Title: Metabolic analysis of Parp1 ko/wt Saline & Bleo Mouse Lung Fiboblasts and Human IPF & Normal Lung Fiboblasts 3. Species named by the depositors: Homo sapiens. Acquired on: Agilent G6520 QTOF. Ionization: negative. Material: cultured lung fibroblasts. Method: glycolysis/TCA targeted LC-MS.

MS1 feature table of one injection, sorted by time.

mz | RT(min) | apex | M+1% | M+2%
195.807 | 26.78 | 6.2e2 | - | -
343.071 | 26.79 | 1.2e3 | - | -
1007.998 | 26.81 | 8.3e2 | - | -
263.056 | 26.81 | 6.5e2 | - | -
489.280 | 26.81 | 6.0e2 | - | -
288.912 | 26.83 | 8.8e2 | - | -
197.805 | 26.83 | 8.6e2 | - | -
171.136 | 26.83 | 6.3e2 | - | -
1177.244 | 26.83 | 5.6e2 | - | -
312.907 | 26.84 | 7.5e2 | - | -
978.984 | 26.84 | 6.0e2 | - | -
209.067 | 26.84 | 6.0e2 | - | -
173.076 | 26.86 | 6.2e2 | - | -
1042.040 | 26.89 | 1.5e3 | - | -
156.944 | 26.89 | 1.3e3 | - | -
1010.021 | 26.89 | 7.5e2 | - | -
152.936 | 26.89 | 6.2e2 | - | -
208.068 | 26.91 | 1.0e3 | - | -
288.909 | 26.91 | 7.3e2 | - | -
487.280 | 26.93 | 1.3e3 | - | -
1034.990 | 26.93 | 9.3e2 | - | -
176.981 | 26.94 | 7.0e2 | - | -
195.811 | 26.94 | 6.4e2 | - | -
117.000 | 26.94 | 5.8e2 | - | -
177.038 | 26.96 | 7.0e2 | - | -
248.045 | 26.96 | 6.9e2 | - | -
176.045 | 26.98 | 1.5e3 | - | -
433.292 | 26.98 | 9.6e2 | - | -
444.240 | 26.98 | 6.3e2 | - | -
1120.454 | 26.99 | 1.3e3 | - | -
470.256 | 26.99 | 8.2e2 | - | -
121.032 | 26.99 | 7.5e2 | - | -
488.280 | 26.99 | 5.8e2 | - | -
271.158 | 27.01 | 7.0e2 | - | -
487.283 | 27.04 | 1.6e3 | - | -
856.982 | 27.04 | 8.6e2 | - | -
236.179 | 27.04 | 6.5e2 | - | -
1046.004 | 27.04 | 5.9e2 | - | -
1176.233 | 27.06 | 1.5e3 | - | -
1008.008 | 27.06 | 1.3e3 | - | -
978.976 | 27.06 | 6.4e2 | - | -
116.968 | 27.08 | 9.7e2 | - | -
635.359 | 27.08 | 6.4e2 | - | -
501.265 | 27.08 | 5.9e2 | - | -
271.223 | 27.11 | 6.3e2 | - | -
208.071 | 27.13 | 1.1e3 | - | -
489.277 | 27.13 | 9.9e2 | - | -
1034.998 | 27.14 | 1.0e3 | - | -
305.020 | 27.14 | 8.8e2 | - | -
1005.974 | 27.14 | 7.9e2 | - | -
503.273 | 27.14 | 7.3e2 | - | -
882.025 | 27.14 | 6.0e2 | - | -
959.989 | 27.16 | 1.5e3 | - | -
325.187 | 27.16 | 8.7e2 | - | -
1177.240 | 27.16 | 6.9e2 | - | -
525.658 | 27.16 | 6.6e2 | - | -
984.005 | 27.18 | 1.5e3 | - | -
279.232 | 27.18 | 9.9e2 | - | -
195.810 | 27.18 | 8.6e2 | - | -
661.367 | 27.18 | 8.5e2 | - | -
663.349 | 27.18 | 6.2e2 | - | -
121.030 | 27.18 | 6.0e2 | - | -
1010.020 | 27.18 | 5.8e2 | - | -
284.267 | 27.19 | 1.0e3 | - | -
1034.989 | 27.19 | 9.6e2 | - | -
255.376 | 27.19 | 6.7e2 | - | -
297.241 | 27.19 | 6.0e2 | - | -
693.971 | 27.19 | 5.6e2 | - | -
325.182 | 27.21 | 1.1e3 | - | -
1080.003 | 27.21 | 7.9e2 | - | -
635.354 | 27.21 | 6.2e2 | - | -
192.068 | 27.21 | 6.1e2 | - | -
351.220 | 27.23 | 1.2e3 | - | -
199.168 | 27.23 | 7.8e2 | - | -
444.235 | 27.23 | 6.9e2 | - | -
309.174 | 27.23 | 6.8e2 | - | -
515.289 | 27.24 | 7.0e2 | - | -
437.263 | 27.24 | 5.8e2 | - | -
248.045 | 27.26 | 1.1e3 | - | -
171.101 | 27.26 | 8.7e2 | - | -
117.002 | 27.26 | 6.2e2 | - | -
174.058 | 27.28 | 7.6e2 | - | -
463.279 | 27.29 | 8.0e2 | - | -
325.015 | 27.29 | 7.2e2 | - | -
489.283 | 27.31 | 7.9e2 | - | -
209.067 | 27.31 | 7.6e2 | - | -
193.056 | 27.33 | 1.3e3 | - | -
121.033 | 27.33 | 8.7e2 | - | -
294.182 | 27.33 | 6.3e2 | - | -
1007.989 | 27.34 | 1.2e3 | - | -
253.215 | 27.34 | 7.6e2 | - | -
223.020 | 27.34 | 7.6e2 | - | -
292.892 | 27.36 | 8.6e2 | - | -
513.294 | 27.36 | 8.3e2 | - | -
177.042 | 27.36 | 5.9e2 | - | -
288.910 | 27.38 | 6.6e2 | - | -
136.892 | 27.39 | 6.1e2 | - | -
174.954 | 27.43 | 1.4e3 | - | -
423.090 | 27.44 | 7.1e2 | - | -
187.096 | 27.44 | 6.5e2 | - | -
156.944 | 27.44 | 5.7e2 | - | -
312.171 | 27.46 | 8.2e2 | - | -
325.186 | 27.46 | 7.8e2 | - | -
262.062 | 27.46 | 6.4e2 | - | -
581.958 | 27.48 | 9.2e2 | - | -
130.087 | 27.49 | 7.2e2 | - | -
513.297 | 27.49 | 6.2e2 | - | -
489.273 | 27.51 | 7.7e2 | - | -
288.910 | 27.53 | 1.1e3 | - | -
265.147 | 27.53 | 9.1e2 | - | -
257.817 | 27.53 | 7.6e2 | - | -
959.519 | 27.53 | 6.7e2 | - | -
284.267 | 27.54 | 1.1e3 | - | -
345.086 | 27.54 | 6.9e2 | - | -
1177.239 | 27.54 | 6.3e2 | - | -
129.091 | 27.54 | 6.0e2 | - | -
255.820 | 27.58 | 8.2e2 | - | -
174.955 | 27.59 | 1.3e3 | - | -
173.956 | 27.61 | 1.6e3 | - | -
128.034 | 27.61 | 1.5e3 | - | -
171.101 | 27.61 | 8.7e2 | - | -
345.092 | 27.63 | 5.6e2 | - | -
330.915 | 27.64 | 1.2e3 | - | -
312.906 | 27.64 | 8.3e2 | - | -
489.281 | 27.64 | 7.2e2 | - | -
309.174 | 27.64 | 6.8e2 | - | -
1080.005 | 27.64 | 6.6e2 | - | -
117.001 | 27.66 | 6.0e2 | - | -
271.153 | 27.68 | 8.2e2 | - | -
339.034 | 27.68 | 7.3e2 | - | -
121.028 | 27.68 | 6.8e2 | - | -
212.926 | 27.68 | 6.1e2 | - | -
208.073 | 27.69 | 9.2e2 | - | -
299.002 | 27.69 | 9.0e2 | - | -
263.051 | 27.69 | 8.9e2 | - | -
253.217 | 27.69 | 8.8e2 | - | -
305.023 | 27.69 | 7.3e2 | - | -
209.069 | 27.69 | 6.8e2 | - | -
219.845 | 27.69 | 5.7e2 | - | -
171.137 | 27.71 | 1.1e3 | - | -
423.088 | 27.71 | 7.1e2 | - | -
155.946 | 27.71 | 6.8e2 | - | -
351.220 | 27.71 | 6.5e2 | - | -
336.896 | 27.71 | 5.9e2 | - | -
209.934 | 27.73 | 9.9e2 | - | -
262.057 | 27.73 | 6.4e2 | - | -
136.893 | 27.73 | 6.1e2 | - | -
186.970 | 27.73 | 5.9e2 | - | -
288.908 | 27.74 | 1.2e3 | - | -
177.038 | 27.74 | 6.9e2 | - | -
194.905 | 27.76 | 1.0e3 | - | -
176.986 | 27.76 | 6.5e2 | - | -
223.021 | 27.76 | 6.3e2 | - | -
233.923 | 27.78 | 8.4e2 | - | -
959.986 | 27.79 | 1.5e3 | - | -
265.148 | 27.79 | 7.4e2 | - | -
288.905 | 27.84 | 1.1e3 | - | -
255.824 | 27.84 | 8.0e2 | - | -
271.082 | 27.84 | 7.3e2 | - | -
116.970 | 27.86 | 1.0e3 | - | -
219.841 | 27.86 | 7.3e2 | - | -
279.229 | 27.86 | 6.9e2 | - | -
176.984 | 27.88 | 7.0e2 | - | -
299.004 | 27.88 | 5.9e2 | - | -
152.935 | 27.89 | 7.2e2 | - | -
233.923 | 27.89 | 6.4e2 | - | -
142.023 | 27.89 | 6.0e2 | - | -
223.018 | 27.89 | 5.7e2 | - | -
235.179 | 27.93 | 1.5e3 | - | -
130.089 | 27.93 | 7.0e2 | - | -
339.029 | 27.94 | 8.0e2 | - | -
345.090 | 27.94 | 7.4e2 | - | -
292.889 | 27.96 | 7.3e2 | - | -
271.157 | 27.98 | 9.0e2 | - | -
435.084 | 27.98 | 6.3e2 | - | -
325.181 | 27.99 | 8.2e2 | - | -
209.070 | 27.99 | 6.6e2 | - | -
250.039 | 28.01 | 6.0e2 | - | -
193.055 | 28.03 | 1.4e3 | - | -
227.199 | 28.03 | 8.4e2 | - | -
312.171 | 28.03 | 7.3e2 | - | -
332.914 | 28.04 | 5.8e2 | - | -
280.984 | 28.06 | 5.7e2 | - | -
195.029 | 28.08 | 7.2e2 | - | -
257.819 | 28.08 | 7.1e2 | - | -
940.994 | 28.08 | 6.6e2 | - | -
487.285 | 28.09 | 8.7e2 | - | -
271.083 | 28.09 | 5.9e2 | - | -
274.051 | 28.11 | 9.5e2 | - | -
174.989 | 28.11 | 9.2e2 | - | -
325.018 | 28.13 | 9.2e2 | - | -
292.893 | 28.13 | 6.5e2 | - | -
234.922 | 28.14 | 8.5e2 | - | -
325.186 | 28.14 | 8.2e2 | - | -
271.087 | 28.14 | 6.5e2 | - | -
336.897 | 28.16 | 6.3e2 | - | -
209.067 | 28.16 | 6.0e2 | - | -
183.005 | 28.16 | 5.8e2 | - | -
330.917 | 28.18 | 1.1e3 | - | -
255.820 | 28.18 | 7.5e2 | - | -
274.049 | 28.19 | 1.1e3 | - | -
233.925 | 28.19 | 6.8e2 | - | -
380.992 | 28.19 | 6.2e2 | - | -
312.167 | 28.21 | 8.5e2 | - | -
325.016 | 28.23 | 1.2e3 | - | -
250.979 | 28.23 | 6.9e2 | - | -
785.975 | 28.23 | 6.5e2 | - | -
223.019 | 28.24 | 1.2e3 | - | -
1005.975 | 28.24 | 1.1e3 | - | -
116.969 | 28.24 | 8.6e2 | - | -
142.019 | 28.24 | 6.8e2 | - | -
151.052 | 28.24 | 6.7e2 | - | -
351.221 | 28.24 | 6.6e2 | - | -
882.021 | 28.24 | 5.7e2 | - | -
691.974 | 28.26 | 1.6e3 | - | -
253.217 | 28.26 | 1.2e3 | - | -
728.996 | 28.26 | 8.2e2 | - | -
423.092 | 28.26 | 7.4e2 | - | -
236.176 | 28.26 | 6.0e2 | - | -
150.936 | 28.26 | 5.8e2 | - | -
265.148 | 28.29 | 8.2e2 | - | -
112.985 | 28.29 | 6.0e2 | - | -
316.057 | 28.29 | 5.6e2 | - | -
312.173 | 28.34 | 9.2e2 | - | -
269.243 | 28.34 | 8.1e2 | - | -
271.087 | 28.34 | 6.3e2 | - | -
116.971 | 28.36 | 1.1e3 | - | -
755.983 | 28.38 | 1.1e3 | - | -
299.002 | 28.38 | 9.7e2 | - | -
345.088 | 28.41 | 8.3e2 | - | -
152.933 | 28.41 | 5.8e2 | - | -
209.933 | 28.43 | 1.1e3 | - | -
177.037 | 28.44 | 9.4e2 | - | -
255.823 | 28.44 | 5.7e2 | - | -
279.231 | 28.46 | 7.4e2 | - | -
128.033 | 28.48 | 1.2e3 | - | -
305.247 | 28.48 | 8.3e2 | - | -
999.015 | 28.48 | 7.8e2 | - | -
195.029 | 28.48 | 7.5e2 | - | -
715.972 | 28.48 | 6.5e2 | - | -
292.889 | 28.48 | 6.4e2 | - | -
709.941 | 28.48 | 5.8e2 | - | -
263.054 | 28.51 | 1.1e3 | - | -
129.090 | 28.51 | 6.8e2 | - | -
487.290 | 28.51 | 6.1e2 | - | -
470.254 | 28.53 | 6.7e2 | - | -
171.136 | 28.54 | 1.4e3 | - | -
208.070 | 28.54 | 1.2e3 | - | -
174.990 | 28.54 | 9.1e2 | - | -
136.891 | 28.56 | 8.9e2 | - | -
257.237 | 28.56 | 5.8e2 | - | -
351.217 | 28.56 | 5.6e2 | - | -
1008.000 | 28.58 | 9.1e2 | - | -
387.017 | 28.58 | 6.4e2 | - | -
253.215 | 28.59 | 1.1e3 | - | -
116.071 | 28.59 | 7.0e2 | - | -
253.217 | 28.61 | 1.1e3 | - | -
199.167 | 28.61 | 7.9e2 | - | -
1080.008 | 28.61 | 6.8e2 | - | -
435.082 | 28.63 | 7.3e2 | - | -
269.247 | 28.63 | 6.3e2 | - | -
171.138 | 28.64 | 1.2e3 | - | -
309.173 | 28.64 | 6.2e2 | - | -
437.104 | 28.64 | 6.1e2 | - | -
92.928 | 28.64 | 5.8e2 | - | -
274.051 | 28.66 | 9.5e2 | - | -
171.102 | 28.66 | 8.6e2 | - | -
325.183 | 28.66 | 8.3e2 | - | -
423.092 | 28.66 | 6.8e2 | - | -
312.171 | 28.68 | 8.1e2 | - | -
316.061 | 28.68 | 5.6e2 | - | -
194.908 | 28.69 | 1.5e3 | - | -
121.032 | 28.69 | 1.1e3 | - | -
417.072 | 28.71 | 8.6e2 | - | -
150.933 | 28.71 | 7.2e2 | - | -
199.171 | 28.71 | 7.1e2 | - | -
151.051 | 28.71 | 6.8e2 | - | -
227.201 | 28.73 | 1.5e3 | - | -
177.041 | 28.76 | 7.7e2 | - | -
255.821 | 28.76 | 7.2e2 | - | -
263.054 | 28.79 | 1.4e3 | - | -
174.986 | 28.79 | 8.3e2 | - | -
305.019 | 28.81 | 1.0e3 | - | -
233.923 | 28.81 | 7.6e2 | - | -
269.245 | 28.83 | 7.3e2 | - | -
176.987 | 28.89 | 7.7e2 | - | -
347.013 | 28.89 | 6.5e2 | - | -
183.005 | 28.89 | 6.0e2 | - | -
248.046 | 28.91 | 1.1e3 | - | -
299.001 | 28.91 | 1.1e3 | - | -
1046.005 | 28.91 | 7.3e2 | - | -
339.027 | 28.93 | 5.8e2 | - | -
265.146 | 28.96 | 7.0e2 | - | -
155.946 | 28.99 | 6.4e2 | - | -
257.820 | 28.99 | 6.3e2 | - | -
265.148 | 29.01 | 8.2e2 | - | -
284.267 | 29.04 | 1.3e3 | - | -
136.892 | 29.04 | 9.3e2 | - | -
263.052 | 29.06 | 1.3e3 | - | -
250.037 | 29.06 | 6.4e2 | - | -
897.017 | 29.09 | 6.5e2 | - | -
347.008 | 29.09 | 6.2e2 | - | -
130.089 | 29.09 | 5.7e2 | - | -
345.087 | 29.11 | 8.5e2 | - | -
309.174 | 29.13 | 7.0e2 | - | -
884.006 | 29.13 | 5.8e2 | - | -
234.919 | 29.14 | 8.0e2 | - | -
195.033 | 29.14 | 7.4e2 | - | -
435.081 | 29.14 | 6.9e2 | - | -
269.243 | 29.18 | 7.3e2 | - | -
92.927 | 29.18 | 5.6e2 | - | -
257.237 | 29.18 | 5.6e2 | - | -
129.091 | 29.19 | 8.1e2 | - | -
156.943 | 29.19 | 5.9e2 | - | -
195.029 | 29.21 | 8.9e2 | - | -
142.022 | 29.21 | 7.4e2 | - | -
332.914 | 29.21 | 5.9e2 | - | -
199.168 | 29.23 | 8.5e2 | - | -
423.089 | 29.23 | 6.1e2 | - | -
225.077 | 29.24 | 5.7e2 | - | -
269.247 | 29.29 | 8.3e2 | - | -
171.102 | 29.29 | 7.9e2 | - | -
325.020 | 29.29 | 7.5e2 | - | -
121.034 | 29.31 | 9.1e2 | - | -
305.248 | 29.31 | 5.8e2 | - | -
435.079 | 29.33 | 6.7e2 | - | -
608.103 | 29.33 | 5.8e2 | - | -
250.977 | 29.33 | 5.8e2 | - | -
325.181 | 29.34 | 1.0e3 | - | -
969.007 | 29.34 | 7.1e2 | - | -
136.890 | 29.36 | 1.2e3 | - | -
174.990 | 29.36 | 8.5e2 | - | -
173.956 | 29.36 | 8.5e2 | - | -
299.001 | 29.36 | 7.5e2 | - | -
280.979 | 29.39 | 5.6e2 | - | -
151.054 | 29.41 | 6.4e2 | - | -
121.030 | 29.43 | 9.0e2 | - | -
351.220 | 29.43 | 6.3e2 | - | -
292.888 | 29.43 | 6.2e2 | - | -
195.030 | 29.43 | 6.1e2 | - | -
347.008 | 29.43 | 6.1e2 | - | -
233.925 | 29.43 | 5.9e2 | - | -
276.050 | 29.43 | 5.9e2 | - | -
174.986 | 29.44 | 7.8e2 | - | -
312.170 | 29.46 | 7.9e2 | - | -
150.934 | 29.46 | 7.6e2 | - | -
828.992 | 29.49 | 5.7e2 | - | -
339.031 | 29.51 | 6.9e2 | - | -
603.957 | 29.51 | 6.6e2 | - | -
132.998 | 29.51 | 6.4e2 | - | -
269.249 | 29.53 | 6.7e2 | - | -
288.911 | 29.54 | 8.7e2 | - | -
330.917 | 29.56 | 1.1e3 | - | -
136.934 | 29.56 | 7.5e2 | - | -
423.095 | 29.58 | 6.2e2 | - | -
293.177 | 29.59 | 1.6e3 | - | -
116.970 | 29.59 | 1.5e3 | - | -
1034.989 | 29.59 | 1.1e3 | - | -
435.085 | 29.59 | 7.1e2 | - | -
129.089 | 29.59 | 7.1e2 | - | -
233.923 | 29.59 | 5.8e2 | - | -
253.216 | 29.61 | 1.1e3 | - | -
305.018 | 29.61 | 8.9e2 | - | -
796.019 | 29.61 | 6.4e2 | - | -
171.101 | 29.63 | 1.2e3 | - | -
265.147 | 29.63 | 9.2e2 | - | -
325.014 | 29.63 | 8.9e2 | - | -
693.969 | 29.63 | 8.3e2 | - | -
357.931 | 29.63 | 7.2e2 | - | -
715.975 | 29.63 | 6.7e2 | - | -
271.086 | 29.63 | 5.8e2 | - | -
223.019 | 29.64 | 8.5e2 | - | -
286.104 | 29.64 | 5.7e2 | - | -
316.062 | 29.66 | 6.7e2 | - | -
271.156 | 29.68 | 8.4e2 | - | -
116.928 | 29.68 | 5.7e2 | - | -
312.173 | 29.69 | 9.9e2 | - | -
249.973 | 29.71 | 6.5e2 | - | -
136.935 | 29.73 | 1.0e3 | - | -
211.060 | 29.73 | 5.7e2 | - | -
130.087 | 29.74 | 7.8e2 | - | -
155.946 | 29.74 | 5.7e2 | - | -
151.052 | 29.76 | 8.2e2 | - | -
174.957 | 29.76 | 7.2e2 | - | -
271.159 | 29.76 | 6.5e2 | - | -
1080.007 | 29.76 | 6.0e2 | - | -
274.050 | 29.78 | 8.5e2 | - | -
177.041 | 29.78 | 8.3e2 | - | -
225.079 | 29.78 | 6.1e2 | - | -
121.035 | 29.79 | 1.0e3 | - | -
250.040 | 29.79 | 6.0e2 | - | -
92.927 | 29.81 | 7.2e2 | - | -
1010.022 | 29.81 | 5.8e2 | - | -
281.247 | 29.88 | 1.4e3 | - | -
253.217 | 29.88 | 1.3e3 | - | -
288.909 | 29.88 | 8.6e2 | - | -
151.054 | 29.88 | 7.1e2 | - | -
242.173 | 29.88 | 7.0e2 | - | -
897.025 | 29.88 | 6.9e2 | - | -
113.021 | 29.88 | 6.4e2 | - | -
